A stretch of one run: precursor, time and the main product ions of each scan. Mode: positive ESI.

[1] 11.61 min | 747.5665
115.072 8
157.109 9
226.953 28
244.146 8
343.146 8
362.931 10
389.859 8
447.910 7
460.871 9
495.571 8
543.725 8
579.360 8
586.392 8
634.901 9
635.445 9
653.317 12
670.918 8
693.337 16
694.682 8
709.380 100
710.383 59
711.378 39
716.935 8
744.458 9
744.832 14
745.545 7
745.831 11
747.567 21

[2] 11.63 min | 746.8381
159.965 8
226.949 24
244.177 8
294.940 8
326.204 9
327.239 8
362.923 11
367.239 8
446.875 12
447.283 8
490.864 8
494.561 8
540.820 8
540.882 9
540.927 8
565.886 9
593.264 8
633.438 9
678.536 8
683.484 8
693.341 9
704.750 8
706.981 9
709.381 100
710.379 40
711.379 13
744.836 15
746.846 25

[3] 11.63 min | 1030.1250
216.922 8
226.952 33
227.958 16
352.893 13
362.925 14
370.901 10
399.290 8
420.876 15
430.917 25
493.340 9
494.567 45
495.573 21
508.542 17
521.481 10
522.596 100
522.676 9
523.331 9
523.602 58
524.602 16
524.650 9
524.887 13
532.592 10
547.182 9
566.893 10
884.741 9
967.717 9
992.602 9
1026.724 14

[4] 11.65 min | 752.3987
107.965 9
226.950 34
311.928 10
324.219 12
430.921 14
437.773 20
466.410 9
475.291 13
499.884 11
518.348 10
570.382 11
576.882 11
604.898 10
619.425 9
669.424 10
693.372 10
695.349 9
709.379 100
709.477 11
710.383 96
711.379 100
712.376 51
713.384 15
719.628 10
747.852 10
749.532 13
749.594 12
750.400 12

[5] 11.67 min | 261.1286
123.943 89
163.052 79
195.093 94
259.034 100
259.119 79
259.213 79
259.303 79

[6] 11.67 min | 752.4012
103.022 10
158.971 15
200.947 9
208.141 9
226.951 14
245.061 9
294.940 14
308.190 9
309.186 9
346.786 9
362.929 9
456.929 10
475.322 10
493.322 11
496.425 9
566.957 9
652.372 9
704.872 9
709.380 100
710.381 61
710.458 12
711.381 50
712.380 28
747.869 10
748.576 13
750.330 13
750.445 14
750.762 10

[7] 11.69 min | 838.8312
147.108 5
158.965 12
168.860 6
199.169 5
218.927 4
226.952 100
227.954 8
294.939 12
306.140 6
362.929 10
430.911 21
494.565 4
498.905 11
507.130 4
523.275 5
566.891 14
566.966 5
585.449 5
634.881 23
636.356 4
641.416 6
702.861 22
703.877 8
748.163 4
770.860 6
774.663 5
781.528 6
835.643 5

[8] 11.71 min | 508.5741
100.116 3
226.951 3
256.267 4
257.264 2
257.310 2
258.272 3
261.920 2
270.309 3
282.278 2
282.308 2
284.294 5
303.946 3
304.887 3
305.899 3
312.324 2
326.351 2
371.164 5
372.164 3
375.891 3
439.147 7
441.304 2
441.887 3
464.972 3
492.557 3
505.523 4
506.386 4
506.559 4
508.580 100

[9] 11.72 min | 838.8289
158.966 22
159.970 9
216.168 7
226.952 100
227.952 14
266.987 7
268.957 7
341.941 8
362.923 25
363.936 7
430.913 55
466.530 10
498.910 9
566.892 31
568.904 11
595.771 7
634.881 25
634.940 7
651.491 7
692.412 7
702.279 7
702.861 26
703.862 9
730.492 7
735.482 8
767.529 7
769.602 8
794.552 7

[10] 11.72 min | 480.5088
143.035 8
203.068 7
215.057 7
228.231 6
240.271 7
242.279 7
243.300 9
249.833 6
254.281 7
256.267 22
265.966 5
281.901 7
299.326 7
325.327 8
326.336 6
348.195 9
355.379 6
405.407 7
425.204 7
431.944 7
441.302 8
476.159 7
477.319 6
478.341 6
478.492 6
480.515 100

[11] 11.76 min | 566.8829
95.083 8
158.964 29
226.951 100
254.286 11
255.234 6
268.306 9
269.977 6
294.940 15
352.811 6
362.926 89
386.977 8
395.319 8
430.914 62
431.928 8
467.542 10
498.900 7
506.579 7
520.582 11
521.603 6
522.557 13
523.578 7
562.479 6
563.338 6
563.428 10
564.358 7
564.401 7
564.607 9
564.949 7

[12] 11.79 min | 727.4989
200.950 4
205.155 5
226.953 16
252.871 8
256.963 5
272.198 4
295.959 4
320.868 4
354.896 4
373.908 5
387.354 5
420.890 5
430.925 8
446.287 7
480.656 5
488.416 4
489.309 4
564.411 4
641.945 5
685.435 19
686.437 14
695.438 5
698.494 5
724.698 6
725.014 5
725.245 5
725.678 9
727.505 100

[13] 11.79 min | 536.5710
162.943 7
200.956 8
226.958 15
248.904 6
252.264 6
254.243 8
256.979 9
265.967 7
270.319 12
270.923 6
283.316 7
284.300 12
285.296 7
290.878 6
293.252 7
362.919 7
363.931 6
381.790 6
465.225 6
469.312 6
492.566 7
518.551 6
533.465 8
533.829 8
534.509 8
534.556 11
534.836 9
536.579 100

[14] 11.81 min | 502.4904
119.085 5
171.060 4
184.887 4
205.104 3
226.953 5
227.959 4
228.957 4
235.137 4
241.906 4
347.217 5
355.938 4
362.989 4
363.915 4
363.945 3
367.179 4
388.874 4
434.969 4
435.239 4
437.244 4
439.145 3
456.840 5
475.813 4
484.349 3
499.310 3
499.987 3
500.310 4
500.518 8
502.497 100

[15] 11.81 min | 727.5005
214.026 5
219.183 4
220.153 5
226.954 10
228.951 5
268.286 4
302.215 5
340.252 4
362.920 6
388.846 4
422.900 5
430.775 4
457.840 4
467.534 4
484.445 4
511.329 4
511.811 5
524.820 5
567.270 4
590.868 4
653.404 4
685.436 20
686.438 13
687.452 5
709.328 4
725.038 8
725.498 5
727.507 100

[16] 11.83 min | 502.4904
90.974 4
137.054 4
160.991 4
184.895 4
226.949 11
227.956 4
232.894 3
251.251 3
252.877 3
286.914 3
299.998 5
301.174 3
323.375 4
360.212 3
362.295 3
362.655 4
363.925 6
367.117 3
371.159 5
389.852 4
416.150 4
431.915 3
437.189 4
438.157 3
456.836 3
499.363 4
500.512 6
502.495 100

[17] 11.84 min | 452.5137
111.042 75
190.982 81
228.269 100
237.109 83
256.309 96
261.026 79
263.120 100
337.004 85
371.162 73
413.259 58
420.109 98
449.267 94
449.364 77

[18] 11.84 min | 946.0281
158.970 12
169.046 6
200.956 7
219.144 6
226.951 39
268.938 7
270.991 9
303.219 6
334.179 7
336.154 7
336.929 10
339.239 6
398.840 7
403.119 6
446.906 6
466.535 100
467.539 35
468.538 10
473.277 6
498.903 9
505.183 8
519.958 6
535.346 6
566.875 7
774.563 6
794.004 6
899.553 6
943.130 7

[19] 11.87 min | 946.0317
158.966 7
200.952 11
226.951 24
227.956 7
282.279 7
289.136 6
351.154 6
362.923 10
379.205 6
423.301 7
430.914 13
466.534 100
467.541 37
468.546 10
498.919 8
509.401 7
522.592 6
537.923 7
551.342 6
678.879 6
683.459 6
685.439 7
719.837 6
839.836 7
899.739 7
909.656 6
941.593 7
944.378 7

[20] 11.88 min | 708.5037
226.948 30
251.131 10
263.165 9
302.904 9
309.228 9
371.159 10
381.296 10
439.204 24
495.264 100
496.268 28
505.769 10
534.362 10
551.324 48
552.336 21
575.140 9
582.857 10
606.034 9
607.395 14
642.407 10
663.454 42
664.457 31
665.452 13
678.956 12
704.437 14
705.472 18
706.144 11
706.982 10
708.509 80

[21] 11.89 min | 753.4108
172.105 11
175.078 9
200.953 10
226.953 29
237.149 10
262.839 11
277.176 13
409.094 9
447.902 10
459.386 10
482.765 9
500.565 12
541.468 10
592.402 10
623.378 10
685.436 100
686.439 35
687.448 14
693.351 14
703.447 11
709.317 13
709.375 32
710.383 21
711.380 25
711.974 10
712.388 18
751.044 10
751.453 12

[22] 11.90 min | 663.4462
184.894 11
201.102 11
217.114 11
226.949 28
285.097 11
294.943 13
335.311 12
362.927 55
372.070 12
383.138 38
409.266 12
430.918 17
439.203 58
440.207 13
443.780 12
457.864 11
495.265 100
496.273 19
497.338 11
497.369 13
551.327 17
552.329 22
607.393 24
608.404 20
659.479 12
661.452 14
661.501 18
663.454 75

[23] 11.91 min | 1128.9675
158.965 4
226.951 21
228.951 4
232.893 4
323.142 5
355.424 4
430.901 6
447.910 5
454.032 4
466.533 100
467.538 57
468.538 13
469.328 5
469.919 4
494.568 6
498.908 7
517.424 4
566.889 4
603.489 4
614.369 4
649.411 4
685.487 4
686.441 5
693.848 4
922.776 4
923.786 4
1034.942 4
1078.795 4

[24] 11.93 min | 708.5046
158.966 4
226.952 3
383.140 13
439.202 32
440.207 5
495.266 100
496.268 29
497.274 8
551.326 64
552.332 19
553.331 4
607.389 19
608.390 9
609.387 3
663.452 77
664.456 33
665.456 11
705.475 5
708.510 83

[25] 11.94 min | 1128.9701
181.099 4
217.084 4
226.951 24
228.966 4
322.938 4
331.185 4
362.936 6
379.925 4
430.912 8
431.915 5
464.865 4
466.533 100
467.540 45
468.542 9
582.808 4
634.860 7
685.435 13
686.436 5
703.414 4
819.524 4
830.817 4
905.296 4
964.803 4
975.649 4
991.793 6
1042.815 4
1105.789 7
1128.968 19

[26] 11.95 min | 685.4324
685.438 100

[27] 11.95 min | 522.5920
226.953 1
254.291 1
266.861 1
270.287 1
270.317 3
271.314 1
327.333 1
327.970 1
440.534 1
450.508 1
464.516 1
471.335 1
480.376 1
480.512 1
494.936 1
519.844 1
520.579 1
522.598 100

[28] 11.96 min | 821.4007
156.133 5
157.080 8
158.193 5
158.965 9
160.136 4
161.066 4
161.112 5
162.126 11
163.120 5
202.023 5
211.114 6
226.952 11
229.810 5
295.939 6
299.158 5
338.240 5
362.932 9
363.929 5
488.331 6
526.329 6
566.184 5
685.436 100
686.437 30
687.439 9
753.560 5
817.585 6
818.596 8
819.540 7

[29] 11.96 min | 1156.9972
144.078 7
158.960 4
226.955 12
261.180 5
362.925 13
389.251 5
392.299 5
394.264 4
401.954 6
404.919 6
438.182 5
490.881 5
492.536 5
494.378 4
494.566 100
495.567 33
496.389 6
496.577 7
498.900 34
499.408 5
613.478 6
685.444 11
701.403 7
787.843 5
808.116 5
876.536 4
880.824 5
1157.009 14

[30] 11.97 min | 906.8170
158.963 12
226.952 100
241.173 7
245.097 7
248.200 8
249.157 11
294.942 11
295.948 7
362.929 20
430.914 28
431.307 7
505.768 8
538.258 7
566.891 13
631.261 7
634.873 17
685.429 12
702.862 22
705.922 7
741.893 7
770.850 12
771.842 9
804.865 7
838.833 14
840.017 8
870.336 8
904.756 7
906.810 10

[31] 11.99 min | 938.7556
158.962 13
226.952 100
231.153 10
264.156 10
273.124 10
273.170 11
275.024 9
277.141 25
277.176 50
278.210 13
279.192 10
294.936 15
309.360 9
318.228 9
362.926 19
374.163 10
377.250 9
430.906 20
498.904 12
510.266 10
566.886 12
634.874 11
685.422 18
686.440 11
686.487 10
702.854 15
829.532 9
851.799 10

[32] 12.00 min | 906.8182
158.963 20
226.952 100
227.969 15
241.171 8
242.281 9
244.166 8
294.938 8
329.243 8
362.926 57
430.912 27
465.216 8
474.965 9
498.896 18
517.229 8
566.888 33
573.864 10
634.871 26
670.566 8
688.475 8
702.847 21
702.888 19
770.846 20
805.367 8
827.527 8
838.835 9
844.648 8
903.665 10
904.139 8

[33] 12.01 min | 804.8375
146.118 100
147.116 4
158.966 4
226.950 14
362.927 13
430.912 8
634.875 6
666.841 4

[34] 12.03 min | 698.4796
118.093 9
148.999 9
158.965 26
214.011 9
218.923 9
226.951 100
251.149 11
261.222 9
294.938 15
329.323 9
334.168 9
362.927 34
428.975 9
430.914 48
431.167 10
433.968 9
449.165 9
498.897 25
566.888 56
633.197 14
634.878 21
635.438 9
664.957 15
694.568 10
695.560 9
696.519 10
696.933 9
698.488 18

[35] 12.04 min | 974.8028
193.130 9
226.951 100
242.931 11
267.973 10
293.992 9
294.942 9
297.045 9
312.230 9
362.929 46
417.344 9
430.913 25
466.530 16
488.891 9
494.562 36
495.565 12
500.400 9
540.880 10
566.884 20
634.873 15
636.938 10
702.865 44
761.829 10
770.847 28
770.890 10
802.661 10
821.564 9
838.847 24
840.878 9

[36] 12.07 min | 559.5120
125.093 6
158.968 14
216.927 8
226.951 13
281.294 5
292.023 5
320.872 8
352.897 6
389.275 6
426.159 6
556.348 8
556.552 10
556.855 8
557.367 6
557.442 6
557.509 4
559.518 100

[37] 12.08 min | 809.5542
146.068 8
146.118 100
146.148 11
147.091 9
148.095 10
186.120 9
202.987 10
208.138 9
226.952 29
292.969 8
303.181 8
313.110 9
345.107 8
354.900 8
362.924 16
363.938 9
399.191 8
430.915 10
474.291 8
484.248 8
489.336 10
490.318 9
502.908 9
512.324 8
523.593 10
535.264 21
562.367 9
807.675 10

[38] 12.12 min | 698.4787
158.964 36
193.122 8
226.952 100
227.952 13
228.957 12
294.923 9
294.947 13
311.296 18
312.293 8
313.300 10
362.927 35
364.977 9
397.387 8
430.917 47
431.915 8
498.898 18
499.902 11
519.300 9
566.890 27
585.443 8
598.524 9
634.876 14
635.879 9
642.564 11
668.441 9
694.490 11
695.663 10
698.489 33

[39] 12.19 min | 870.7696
158.964 18
209.195 11
226.950 100
294.929 10
362.923 34
417.251 12
424.127 9
430.911 17
465.208 9
480.301 10
498.902 18
522.591 11
526.337 10
554.869 10
566.875 19
584.389 13
593.389 14
594.277 15
610.474 10
615.583 10
634.869 14
702.862 19
738.781 12
751.867 13
757.502 12
758.899 10
773.544 10
867.727 10

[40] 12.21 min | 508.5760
63.052 2
133.086 2
158.992 2
226.949 3
228.232 2
230.972 2
243.090 2
244.914 2
254.282 2
256.264 2
256.300 3
258.307 2
270.307 2
284.295 2
284.328 2
371.181 2
439.136 1
443.265 2
461.705 2
464.523 3
467.516 2
492.545 2
504.499 2
505.505 2
506.576 2
508.582 100

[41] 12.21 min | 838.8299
158.965 20
173.075 9
186.103 10
191.929 8
226.952 100
227.049 8
227.954 11
279.079 12
306.948 9
362.929 30
363.926 8
392.918 9
430.916 67
464.994 9
466.007 8
498.898 11
522.608 9
566.885 48
567.909 13
568.891 11
597.497 8
616.102 11
634.873 36
636.828 8
702.862 45
703.888 13
713.275 10
770.856 11

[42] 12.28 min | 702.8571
105.994 7
158.965 38
226.951 100
251.159 6
291.152 6
295.945 7
362.928 23
363.923 9
430.913 79
431.919 17
498.903 29
499.907 10
523.616 7
551.509 7
566.893 21
568.888 10
634.427 10
634.877 15
635.891 8
642.418 7
671.945 7
682.091 9
698.985 7
699.498 8
699.578 7
699.989 7
700.607 11
700.685 13

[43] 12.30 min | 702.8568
99.078 6
158.964 57
159.000 6
160.971 7
168.137 5
181.089 8
226.952 100
227.959 6
235.131 5
237.063 7
252.163 6
295.792 6
296.919 5
350.882 6
362.928 36
430.915 68
431.917 11
494.563 5
498.902 19
566.888 20
568.892 16
621.894 6
634.875 8
669.471 6
669.972 7
698.986 11
699.485 10
700.361 8

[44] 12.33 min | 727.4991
226.952 3
685.434 100
686.437 60
687.441 15
688.442 3
727.508 6

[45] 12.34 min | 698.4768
147.021 8
158.966 16
163.133 9
164.070 12
201.125 9
226.951 100
277.182 8
294.028 8
294.793 10
294.938 12
295.039 10
311.291 14
312.294 8
328.121 9
362.926 23
420.312 8
430.913 66
431.906 13
498.903 19
560.898 8
561.489 9
566.890 34
629.897 9
633.498 14
665.927 9
694.618 9
696.644 9
698.485 20

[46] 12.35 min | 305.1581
188.138 10
236.141 11
236.906 8
238.965 8
240.972 12
243.260 9
303.150 11
305.155 100

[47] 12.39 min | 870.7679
158.964 17
178.012 9
193.144 8
226.951 100
353.281 8
362.922 50
416.823 9
430.913 28
435.295 10
447.905 8
448.410 9
466.534 10
482.811 8
498.903 10
527.268 10
530.975 9
533.394 10
564.953 9
566.881 20
585.389 11
592.269 9
663.915 9
739.114 8
779.203 9
812.701 8
867.560 14
868.550 9
868.678 8

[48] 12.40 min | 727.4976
226.951 8
685.431 100
686.436 48
687.442 15
727.504 6

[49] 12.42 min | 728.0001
226.950 8
320.867 4
685.434 100
686.437 57
687.439 14
688.450 3
726.459 6
728.002 6

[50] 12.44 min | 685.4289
158.961 2
174.938 2
216.926 2
226.950 5
259.002 2
265.971 2
294.930 2
297.272 2
313.318 3
320.882 2
326.955 2
357.139 2
420.003 2
422.822 2
430.899 2
437.358 2
472.909 2
486.242 2
500.695 2
549.200 2
613.355 2
616.883 2
641.925 2
656.459 3
682.634 4
683.432 4
683.927 3
685.437 100

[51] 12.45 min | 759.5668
158.962 13
177.090 5
214.137 6
216.919 10
226.955 8
238.957 7
266.175 7
299.079 5
339.870 6
357.137 6
362.940 6
425.887 6
430.916 9
488.882 6
519.332 5
535.320 7
556.863 6
604.409 6
628.466 6
647.450 34
648.450 13
688.796 5
756.524 22
757.027 14
757.530 15
757.632 6
758.030 8
759.575 100

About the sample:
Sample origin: Cyanobacteria
Mass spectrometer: maXis
Preparation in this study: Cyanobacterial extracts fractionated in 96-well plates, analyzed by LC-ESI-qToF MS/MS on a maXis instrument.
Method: LC-ESI-qToF MS/MS, maXis
Title: Cyanobacteria
